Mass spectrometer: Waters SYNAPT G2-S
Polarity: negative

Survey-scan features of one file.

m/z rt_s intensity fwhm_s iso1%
263.020 108 9.6e3 17 -
355.084 108 9.4e3 17 -
147.066 108 6.7e3 20 -
315.068 108 6.7e3 29 -
191.055 108 5.9e3 17 -
178.050 108 4.1e3 32 -
141.019 108 4.0e3 17 -
111.045 108 2.3e3 17 -
152.034 108 2.2e3 17 -
159.065 108 2.1e3 24 -
218.011 108 2.0e3 29 -
274.000 111 9.4e4 20 -
338.084 111 7.3e4 17 -
227.995 111 6.7e4 17 8
301.053 111 1.5e4 17 -
245.112 111 5.8e3 24 -
249.005 111 5.0e3 20 -
445.091 111 2.7e3 17 -
173.081 111 2.5e3 29 -
294.062 111 2.4e3 17 -
377.103 111 2.2e3 17 -
206.995 116 4.4e5 16 -
168.029 116 1.5e5 12 -
278.067 116 5.3e4 12 -
137.023 116 2.3e4 16 -
232.974 116 1.5e4 16 -
357.077 116 1.5e4 38 16
300.068 116 1.2e4 24 -
220.974 116 1.0e4 24 -
148.039 116 6.6e3 16 -
341.046 116 6.4e3 16 -
365.103 116 4.0e3 12 -
368.094 116 3.8e3 21 -
389.103 116 3.1e3 21 -
161.045 116 3.0e3 17 -
288.051 116 2.7e3 37 -
333.077 116 2.6e3 12 -
333.025 116 2.5e3 17 -
355.060 116 2.4e3 24 -
419.149 116 2.0e3 50 -
366.077 116 1.9e3 24 -
195.050 120 1.1e5 21 -
303.068 120 1.0e5 12 -
324.068 120 9.4e4 17 -
246.989 120 8.7e4 12 -
218.995 120 7.7e4 29 -
204.980 120 5.6e4 12 -
162.055 120 4.9e4 21 -
343.062 120 3.3e4 12 15
167.034 120 2.7e4 17 -
125.024 120 1.7e4 17 -
113.024 120 1.5e4 45 -
353.083 120 8.0e3 21 -
286.035 120 7.0e3 20 -
160.039 120 6.9e3 45 -
354.079 120 6.2e3 12 -
153.018 120 6.1e3 21 -
335.038 120 5.8e3 29 -
145.061 120 4.4e3 21 -
246.005 120 4.0e3 16 -
365.044 120 3.7e3 49 -
391.112 120 2.9e3 34 -
411.086 120 2.7e3 29 -
412.120 120 2.4e3 17 -
495.105 120 2.3e3 25 -
417.097 120 2.1e3 16 -
194.045 124 3.1e5 12 -
150.055 124 9.7e4 21 -
233.010 124 8.6e4 12 -
230.995 124 8.4e4 17 -
375.124 124 4.0e4 16 -
230.011 124 3.8e4 21 -
413.102 124 3.6e4 16 19
284.122 124 3.0e4 16 -
151.039 124 2.9e4 16 -
211.059 124 2.2e4 16 -
224.054 124 1.7e4 21 -
227.102 124 1.6e4 12 -
329.083 124 1.5e4 24 -
427.117 124 1.3e4 12 28
341.082 124 1.3e4 33 -
165.018 124 1.1e4 16 -
359.093 124 9.0e3 21 -
343.099 124 6.7e3 16 -
415.117 124 6.4e3 24 -
429.096 124 5.6e3 29 -
361.145 124 5.5e3 33 -
292.083 124 4.6e3 16 -
162.021 124 4.4e3 29 -
399.087 124 4.1e3 34 -
232.026 124 3.9e3 21 -
397.107 124 3.8e3 63 -
443.111 124 3.6e3 21 -
277.035 124 3.5e3 34 -
387.087 124 3.4e3 24 -
291.014 124 3.0e3 41 -
145.049 124 3.0e3 29 -
187.060 124 3.0e3 24 -
393.132 124 2.9e3 26 -
387.124 124 2.3e3 41 -
385.072 124 2.3e3 32 -
268.080 124 2.3e3 34 -
391.118 124 2.2e3 21 -
199.060 124 2.1e3 29 -
313.089 124 2.1e3 16 -
409.069 124 2.1e3 29 -
290.066 124 2.1e3 17 -
455.112 124 2.0e3 29 -
398.105 124 1.9e3 17 -
180.065 124 1.8e3 26 -
188.985 128 1.8e6 13 -
109.029 128 2.4e5 17 -
121.029 128 8.1e4 24 -
303.014 128 4.6e4 17 -
223.060 128 3.6e4 17 -
543.125 128 2.6e4 21 26
285.142 128 2.4e4 12 -
305.030 128 6.8e3 21 -
217.015 128 5.1e3 21 -
465.095 128 4.9e3 17 -
119.050 128 4.0e3 17 -
565.106 128 3.4e3 21 -
274.984 128 3.0e3 24 -
453.096 128 2.9e3 26 -
379.155 128 2.6e3 38 -
261.005 132 1.2e6 17 8
282.986 132 7.6e4 21 -
181.049 132 5.4e4 17 -
273.004 132 3.7e4 17 -
367.098 132 3.6e4 17 -
276.999 132 1.7e4 29 -
317.030 132 1.5e4 17 -
193.049 132 1.4e4 17 -
247.026 132 9.6e3 26 -
163.039 132 9.2e3 22 -
339.067 132 8.9e3 24 -
367.062 132 8.1e3 33 -
137.060 132 7.3e3 21 -
197.044 132 5.8e3 13 -
333.115 132 5.6e3 17 -
356.093 132 3.1e3 37 -
354.083 132 2.9e3 24 -
303.141 132 2.5e3 21 -
405.170 132 1.9e3 41 -
369.077 137 1.4e5 17 15
258.989 137 2.3e4 33 10
242.995 137 2.2e4 17 -
255.086 137 2.1e4 22 -
252.085 137 1.0e4 21 -
385.108 137 7.6e3 22 22
272.020 137 6.2e3 26 -
259.116 137 5.0e3 17 -
379.059 137 3.2e3 41 -
511.100 137 3.0e3 29 -
381.077 137 2.8e3 46 -
363.160 137 2.5e3 45 -
429.134 137 2.2e3 26 -
203.001 141 4.2e5 21 -
218.995 141 1.6e5 17 -
371.093 141 1.1e5 17 16
245.010 141 1.0e5 17 -
275.020 141 6.9e4 21 12
377.139 141 4.4e4 17 -
175.024 141 2.0e4 45 7
393.075 141 1.4e4 17 -
399.123 141 1.2e4 17 21
195.065 141 9.3e3 25 -
191.034 141 8.5e3 38 -
383.093 141 8.1e3 17 20
179.034 141 7.3e3 33 13
135.045 141 6.1e3 36 -
401.102 141 5.1e3 41 29
161.023 141 4.8e3 21 -
315.014 141 3.1e3 33 -
304.082 141 3.1e3 22 -
337.088 141 2.7e3 29 -
417.134 141 2.5e3 62 -
213.075 141 2.3e3 29 -
331.008 141 2.0e3 38 -
397.071 141 1.9e3 50 -
423.087 141 1.9e3 26 -
212.001 146 2.1e6 24 -
178.050 146 1.7e6 12 8
263.102 146 1.5e6 16 -
145.061 146 3.6e5 12 4
289.036 146 5.7e4 16 -
250.070 146 5.3e4 21 -
127.051 146 3.0e4 12 -
326.084 146 1.3e4 21 -
380.090 146 1.1e4 21 -
206.081 146 9.8e3 41 -
383.040 146 9.1e3 16 -
128.035 146 7.3e3 24 -
210.076 146 7.2e3 21 -
401.139 146 5.8e3 33 30
165.055 146 5.6e3 16 -
246.990 146 5.0e3 29 -
311.073 146 4.0e3 29 -
217.106 146 3.6e3 29 -
357.114 146 3.6e3 34 -
149.060 146 3.3e3 41 -
134.037 146 3.0e3 26 -
409.108 146 3.0e3 24 -
209.082 146 2.2e3 24 -
306.097 146 2.1e3 36 -
441.132 146 2.1e3 66 -
341.028 146 2.0e3 29 -
175.039 146 2.0e3 33 -
241.118 149 5.8e5 17 10
287.020 149 3.7e5 17 -
367.099 149 8.8e4 21 17
251.011 149 4.4e4 29 -
207.065 149 2.1e4 25 -
173.045 149 2.1e4 29 -
525.116 149 1.5e4 12 26
171.066 149 1.2e4 29 -
401.176 149 8.8e3 29 -
335.131 149 8.5e3 17 -
369.113 149 6.6e3 21 -
361.109 149 4.2e3 34 -
355.099 149 4.1e3 24 -
197.128 149 3.2e3 21 -
230.011 153 6.2e5 12 -
150.056 153 6.8e4 12 -
242.011 153 5.1e4 16 -
415.027 153 1.5e4 21 18
331.046 153 6.9e3 16 -
403.061 153 5.0e3 24 -
371.129 153 4.8e3 29 -
425.103 153 3.4e3 37 -
261.041 153 2.3e3 34 -
257.010 158 2.5e4 20 -
259.026 158 1.6e4 17 -
193.034 158 1.6e4 17 -
177.055 158 9.5e3 17 -
137.060 158 6.1e3 17 -
215.091 158 5.4e3 20 -
435.085 158 5.0e3 25 -
471.180 158 4.5e3 12 -
389.081 158 3.9e3 17 -
439.117 158 3.6e3 29 24
237.073 158 3.5e3 20 -
201.112 161 4.9e4 17 -
379.098 161 4.0e4 17 -
130.087 161 7.2e3 20 -
347.130 161 5.3e3 17 -
190.050 161 5.2e3 20 -
341.120 161 4.8e3 20 -
299.074 161 3.9e3 25 -
395.092 161 3.3e3 37 22
429.043 161 3.3e3 25 -
205.049 161 2.1e3 37 -
413.138 161 2.1e3 17 -
171.102 161 1.9e3 29 -
203.001 166 2.8e5 22 -
350.084 166 6.6e4 13 16
123.045 166 3.2e4 13 -
469.126 166 1.3e4 24 -
345.151 166 9.7e3 22 -
239.089 166 8.8e3 24 -
403.155 166 8.4e3 49 19
331.099 166 7.2e3 17 -
353.083 166 6.8e3 12 -
349.146 166 6.4e3 20 -
245.047 166 3.7e3 17 -
372.065 166 3.7e3 17 -
351.067 166 2.3e3 29 -
179.070 166 1.9e3 49 -
415.154 166 1.9e3 24 -
421.166 166 1.8e3 42 -
295.126 170 2.3e4 24 -
264.085 170 2.2e4 25 -
363.124 170 1.2e4 17 -
373.109 170 6.3e3 25 -
199.097 170 3.0e3 25 -
254.993 170 2.3e3 37 -
187.007 174 6.1e6 12 10
107.050 174 5.3e5 12 6
361.055 178 4.7e3 32 -
225.075 178 1.9e3 37 -
203.001 181 9.8e4 12 -
273.005 181 4.7e4 12 -
123.045 181 1.3e4 12 -
193.049 181 1.2e4 15 -
218.995 181 9.0e3 24 -
195.065 181 7.7e3 17 -
345.115 181 2.7e3 29 -
557.250 181 2.3e3 17 -
255.133 186 3.7e5 25 -
145.061 186 7.8e4 25 -
375.124 186 1.5e4 22 -
383.093 186 1.4e4 13 18
401.138 186 1.1e4 25 -
165.055 186 1.1e4 17 11
397.106 186 5.2e3 29 -
403.192 186 5.1e3 13 -
385.107 186 2.9e3 17 -
427.154 186 2.4e3 25 -
401.176 186 2.3e3 29 24
343.046 186 2.1e3 20 -
207.063 190 3.0e4 17 -
459.144 190 1.9e4 44 -
283.025 190 1.7e4 24 -
527.240 190 7.5e3 17 -
481.125 190 5.2e3 33 -
439.117 190 4.4e3 17 25
203.070 190 3.5e3 29 -
263.101 190 2.4e3 25 -
147.045 190 2.3e3 25 -
329.120 190 2.2e3 12 -
409.108 190 2.1e3 29 -
205.049 190 2.1e3 17 -
449.101 190 2.0e3 17 -
171.102 190 2.0e3 22 -
497.230 195 1.7e4 29 -
437.101 195 4.9e3 25 -
239.089 195 4.6e3 25 -
299.019 195 3.8e3 17 -
435.087 195 3.3e3 22 -
299.158 195 3.3e3 33 -
397.146 195 2.7e3 49 -
289.036 195 2.7e3 17 -
178.050 195 2.5e3 37 -
445.164 195 2.4e3 25 -
285.004 195 2.3e3 20 -
321.152 198 2.4e5 25 -
389.137 198 2.0e4 17 -
267.133 198 9.8e3 17 14
359.130 198 8.9e3 78 -
341.084 198 7.7e3 22 -
212.001 198 7.4e3 17 -
393.113 198 5.9e3 17 21
439.154 198 4.5e3 17 -
445.183 198 3.0e3 24 -
381.113 198 3.0e3 20 -
525.225 203 5.1e4 15 -
495.216 203 1.1e4 15 -
369.115 203 9.6e3 15 -
349.198 203 7.8e3 33 -
343.135 203 7.5e3 15 -
297.041 203 4.9e3 15 -
391.096 203 4.2e3 15 -
236.091 203 3.9e3 20 -
405.170 203 1.9e3 20 -
363.161 207 7.6e3 20 23
275.020 207 4.7e3 20 -
425.138 207 3.6e3 20 -
193.050 207 3.6e3 17 -
195.065 207 3.5e3 17 -
259.026 207 3.1e3 17 -
449.196 210 2.1e4 15 21
453.170 210 1.2e4 12 -
245.047 210 1.1e4 12 -
403.155 210 9.9e3 24 23
471.178 210 5.7e3 24 -
371.092 210 3.2e3 28 -
215.001 215 9.6e4 13 -
135.045 215 2.4e4 13 -
361.146 215 2.4e4 17 17
383.128 215 9.3e3 17 16
208.061 215 4.6e3 12 -
385.146 215 3.3e3 17 -
385.181 215 2.2e3 25 -
191.070 215 2.2e3 28 -
349.088 215 2.1e3 28 -
269.148 218 1.6e4 24 -
197.081 218 1.0e4 13 -
219.063 218 9.1e3 17 -
391.098 218 5.1e3 12 -
445.176 218 3.1e3 40 29
153.091 218 3.0e3 13 -
185.081 218 2.3e3 17 -
413.079 218 2.2e3 17 -
347.166 218 2.2e3 20 -
379.099 218 2.1e3 24 -
245.137 218 2.1e3 12 -
257.148 223 5.1e4 21 -
383.093 223 1.2e4 17 -
207.063 223 7.2e3 21 -
243.122 223 4.1e3 17 -
405.074 223 2.5e3 17 -
313.089 227 4.1e4 20 -
335.071 227 1.7e4 24 -
367.099 227 1.2e4 17 -
193.049 227 9.2e3 17 -
495.216 227 6.5e3 17 -
273.005 227 6.5e3 13 -
389.080 227 2.7e3 20 -
381.114 227 2.6e3 20 -
325.089 231 8.3e4 24 -
393.074 231 2.4e4 15 -
113.024 231 1.2e4 15 -
335.130 231 3.3e3 20 -
447.216 231 2.6e3 12 -
437.101 231 2.5e3 15 -
451.152 231 2.2e3 49 -
459.143 235 2.9e4 17 22
385.163 235 1.5e4 12 -
481.124 235 1.2e4 17 25
216.122 235 8.6e3 20 -
